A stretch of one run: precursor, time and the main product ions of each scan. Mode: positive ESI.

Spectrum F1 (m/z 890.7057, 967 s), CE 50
400.1646  24
441.1910  21
445.2100  24
466.2785  21
467.1875  21
497.2136  21
538.2275  25
553.3080  40
554.2947  22
637.3315  31
654.3576  99
655.3617  36
656.3649  22
749.4409  34
767.4405  100
768.4423  41
772.4235  31
772.9299  23
813.4256  24
820.4853  37
866.5040  41
867.5048  21

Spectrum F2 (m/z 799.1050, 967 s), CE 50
446.4146  79
472.6398  73
475.7220  84
675.6461  73
767.4401  100

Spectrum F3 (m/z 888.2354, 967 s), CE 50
94.9187  16
110.0712  100
120.0813  27
129.1030  30
208.9362  17
256.8771  18
265.2710  18

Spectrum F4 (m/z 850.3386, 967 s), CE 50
489.1675  46
654.3608  96
767.4456  100

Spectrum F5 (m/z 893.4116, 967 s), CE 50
467.1897  53
488.0664  49
553.3105  73
654.3614  93
749.4448  77
767.4424  100
768.4494  62
820.4735  67
866.4977  69
888.4565  63

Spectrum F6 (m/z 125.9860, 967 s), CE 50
42.4971  44
44.0882  37
84.9598  100
108.0448  59
113.0188  42

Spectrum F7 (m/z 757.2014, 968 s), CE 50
453.3109  35
467.1914  52
476.2600  26
497.2097  35
554.2823  32
595.3303  35
637.3376  35
654.3586  94
757.1922  100

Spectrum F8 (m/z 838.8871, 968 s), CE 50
91.0537  20
110.0711  100
120.0810  43
129.1030  30

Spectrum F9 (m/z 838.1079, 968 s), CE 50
110.0713  100
120.0807  78
129.1026  67
521.7485  51

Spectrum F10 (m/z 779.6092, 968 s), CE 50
521.5157  82
761.5863  100

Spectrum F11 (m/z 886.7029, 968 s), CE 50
408.8110  76
409.1917  68
423.4158  89
468.0837  67
530.0113  78
535.7719  72
546.2647  71
549.6701  70
577.0459  80
673.6348  66
697.5190  100
715.5973  98
740.4611  75
842.0034  90
870.3840  90
874.6273  70

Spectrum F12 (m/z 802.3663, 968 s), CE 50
654.3486  100

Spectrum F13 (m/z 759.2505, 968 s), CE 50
589.1781  100

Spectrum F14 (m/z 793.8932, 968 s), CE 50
84.0807  56
110.0717  100
132.1074  45
181.1634  47
188.1893  40
435.1720  42
637.6137  43
668.4933  42
723.4204  45

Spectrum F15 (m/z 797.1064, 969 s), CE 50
400.1637  19
466.2759  24
467.1886  40
524.2481  25
538.2274  31
553.3110  48
607.3586  22
636.8451  26
637.3297  24
654.3595  85
655.3610  33
656.3724  22
693.3818  28
708.3396  21
726.3688  26
749.4490  30
750.4285  29
767.4418  100
768.4464  40
772.4305  22
772.9271  25
795.4252  19

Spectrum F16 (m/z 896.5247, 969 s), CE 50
461.3878  33
654.3606  88
767.4457  100
866.5052  55
867.5234  42

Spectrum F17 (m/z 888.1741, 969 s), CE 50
94.2398  15
99.5146  16
110.0710  100
120.0807  40
123.2344  15
129.1028  29
166.2681  15
228.4244  24
306.6008  17

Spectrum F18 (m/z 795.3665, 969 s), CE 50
84.0805  83
86.0967  65
110.0709  100
120.0809  60
129.1021  52
142.0236  47
164.9405  47

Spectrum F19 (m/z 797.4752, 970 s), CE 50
400.1616  26
425.2163  28
453.2101  23
466.2734  24
467.1878  37
524.2496  26
538.2199  36
553.3077  41
554.2867  24
621.3476  33
636.8470  30
637.3250  26
654.3569  100
655.3668  44
656.3741  25
693.3851  32
749.4421  47
767.4408  93
768.4441  50
772.9277  29
775.4097  24
795.4282  28

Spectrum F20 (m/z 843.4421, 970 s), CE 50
553.3110  61
654.3549  100
767.4374  79
768.4361  41
820.4922  48
841.1860  41

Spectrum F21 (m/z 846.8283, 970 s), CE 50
654.3638  92
767.4441  100
806.4003  56
844.1138  89

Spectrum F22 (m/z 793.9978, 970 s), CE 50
84.0804  77
110.0713  100
242.7919  86

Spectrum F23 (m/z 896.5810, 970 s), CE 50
435.4345  42
553.3092  81
569.3443  47
593.3503  60
654.3650  66
655.3461  47
767.4468  100
866.5122  69
879.7432  50
893.5959  53

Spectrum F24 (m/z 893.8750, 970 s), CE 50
553.3019  48
618.7036  45
654.3573  61
726.3898  54
761.5007  50
767.4519  100
813.4103  46

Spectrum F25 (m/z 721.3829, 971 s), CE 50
721.4963  87
750.4279  69
879.5837  100
1025.5073  68
1433.4885  73
2776.1838  72

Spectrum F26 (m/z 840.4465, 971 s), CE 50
438.5182  28
467.1917  37
538.2245  49
582.2975  30
593.3188  30
654.3558  100
749.4296  59
767.4428  89
828.4503  41

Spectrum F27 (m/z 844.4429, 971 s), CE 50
496.2421  65
533.4552  48
654.3620  100
660.8497  66
662.3117  47
767.4395  85

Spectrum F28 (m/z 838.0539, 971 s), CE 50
92.9906  26
110.0716  100
120.0809  46
129.1035  35
421.9102  29
815.8391  30

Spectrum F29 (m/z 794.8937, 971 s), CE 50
84.0809  100
106.8850  74
110.0713  95
120.0813  72
134.1158  73
219.9551  78
510.0284  88
585.6273  88
688.9009  72

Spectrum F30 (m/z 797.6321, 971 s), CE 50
445.2121  22
467.1879  50
479.2677  26
524.2510  28
528.2466  25
538.2210  27
546.2698  21
553.3065  62
554.2806  24
612.3763  22
637.3416  44
654.3551  100
655.3642  63
693.3843  28
708.3740  21
736.3780  28
742.4019  21
749.4481  49
766.3910  25
767.4442  93
768.4493  48
773.4291  35

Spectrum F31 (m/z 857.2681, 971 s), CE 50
789.9920  100

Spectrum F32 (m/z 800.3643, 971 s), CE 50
473.7673  92
521.1438  100

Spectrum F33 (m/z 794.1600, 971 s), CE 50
84.0803  57
110.0718  100
376.0396  59
575.9446  61

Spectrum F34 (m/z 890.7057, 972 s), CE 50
441.1930  22
445.2093  22
466.2788  19
467.1884  26
476.2545  24
497.2144  20
546.2540  19
553.3092  45
554.2845  19
621.3514  20
637.3306  22
654.3572  88
655.3609  35
693.3824  19
749.4479  23
767.4410  100
768.4484  37
772.4249  23
813.4250  24
820.4871  32
866.4986  35
867.5114  21

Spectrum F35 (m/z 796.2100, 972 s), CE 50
796.4228  100
2899.3962  94

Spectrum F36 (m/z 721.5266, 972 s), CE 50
449.5723  83
637.3359  100

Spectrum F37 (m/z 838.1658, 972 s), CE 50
452.7862  100
459.0385  100

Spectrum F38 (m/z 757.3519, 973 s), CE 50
467.1881  51
471.2647  36
535.8141  38
553.3112  46
654.3594  100
655.3643  37
656.3678  38
693.3791  32
700.1280  41

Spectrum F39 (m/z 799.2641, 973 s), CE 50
633.4377  74
654.3560  100
663.6857  73
768.4583  92
787.0524  99

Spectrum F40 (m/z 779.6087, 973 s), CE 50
2454.4473  87
3344.2107  91
4986.5430  100

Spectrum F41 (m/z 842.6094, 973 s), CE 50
506.7682  50
553.3089  79
654.3583  79
767.4487  100
772.4375  63

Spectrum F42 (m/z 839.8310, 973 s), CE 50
110.0713  100
120.0808  36
129.1026  34
317.2045  11

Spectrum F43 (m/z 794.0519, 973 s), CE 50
85.3891  63
89.3338  70
102.7638  68
108.2793  73
228.4289  100
231.3809  79
238.2541  73
266.1299  86
398.0958  72

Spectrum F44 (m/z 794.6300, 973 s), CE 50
86.0964  68
110.0715  100
307.9912  59
698.5969  59
752.3654  66

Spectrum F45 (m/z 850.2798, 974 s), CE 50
554.2805  74
654.3505  94
656.1989  87
767.4466  80
847.9588  100

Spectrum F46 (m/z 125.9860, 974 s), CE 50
79.0420  38
88.0523  41
108.0443  100

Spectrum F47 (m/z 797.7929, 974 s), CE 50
535.8185  43
564.3290  37
654.3628  100
655.3643  58
749.4570  52
767.4446  95
768.4471  83
772.4240  62

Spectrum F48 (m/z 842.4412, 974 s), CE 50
553.3083  87
656.3716  100
689.3652  92
729.4177  81
798.2031  100

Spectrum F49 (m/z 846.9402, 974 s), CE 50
527.8054  34
639.3412  38
652.3528  41
654.3597  100
767.4410  81

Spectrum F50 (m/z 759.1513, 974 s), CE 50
434.2314  83
654.3691  100

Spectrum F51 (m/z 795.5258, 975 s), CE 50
407.4837  81
415.1043  72
432.1617  68
448.8797  77
449.7022  89
451.3571  74
499.7150  75
506.1253  89
532.2435  68
540.0090  89
540.1316  78
570.8030  76
651.9651  83
657.6847  79
706.4180  82
721.8809  81
752.9246  82
761.1128  100

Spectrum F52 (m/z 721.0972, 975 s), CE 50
487.5739  88
553.3080  100

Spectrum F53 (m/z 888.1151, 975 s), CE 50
437.5034  96
616.6532  100

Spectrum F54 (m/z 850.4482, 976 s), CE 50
428.5197  71
604.5921  68
654.3617  72
656.3628  100
768.4380  96

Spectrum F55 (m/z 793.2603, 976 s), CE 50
84.0811  88
110.0712  100
120.0815  78
150.0931  65
263.7593  73

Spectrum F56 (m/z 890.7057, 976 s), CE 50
466.2742  24
467.1896  31
484.2847  24
497.2138  23
524.2485  31
538.2280  25
546.2632  24
553.3104  50
554.2963  26
637.3348  32
654.3576  100
655.3636  39
656.3702  27
749.4495  29
750.4372  22
767.4410  99
768.4472  41
772.4272  30
795.4227  24
813.4198  26
820.4841  31
866.5059  47

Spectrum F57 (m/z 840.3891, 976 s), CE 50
553.3084  75
654.3666  88
728.1616  57
736.3978  57
737.3977  65
767.4363  100
802.7371  91

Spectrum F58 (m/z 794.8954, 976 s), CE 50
110.0711  100
373.1853  98
377.4637  75
583.8736  86

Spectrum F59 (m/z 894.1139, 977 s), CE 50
407.1394  35
415.2387  33
484.2808  43
512.2834  45
524.2380  45
654.3682  62
724.3865  40
767.4454  100
772.9346  66

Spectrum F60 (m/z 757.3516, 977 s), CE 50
407.5249  23
467.1896  41
538.2280  41
553.3007  30
554.2821  25
637.3202  48
654.3635  100
684.8738  32
693.3925  30
749.4440  30
754.5551  40

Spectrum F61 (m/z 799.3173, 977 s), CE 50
445.2016  51
467.1878  67
553.3083  45
608.4248  53
767.4352  100

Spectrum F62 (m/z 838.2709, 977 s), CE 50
88.9125  24
110.0713  100
120.0801  32
140.1738  25
236.9615  28
240.1263  26
696.5576  28
760.8578  32

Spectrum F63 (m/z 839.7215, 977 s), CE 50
94.0755  9
110.0712  100
120.0810  41
129.1021  17

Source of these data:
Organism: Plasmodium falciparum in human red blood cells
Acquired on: Thermo Orbitrap Exploris 240
Time: 8 h
Treatment: vehicle (DMSO)
Strain: PfD7-GFP
Health: infected
Material: red blood cells
Run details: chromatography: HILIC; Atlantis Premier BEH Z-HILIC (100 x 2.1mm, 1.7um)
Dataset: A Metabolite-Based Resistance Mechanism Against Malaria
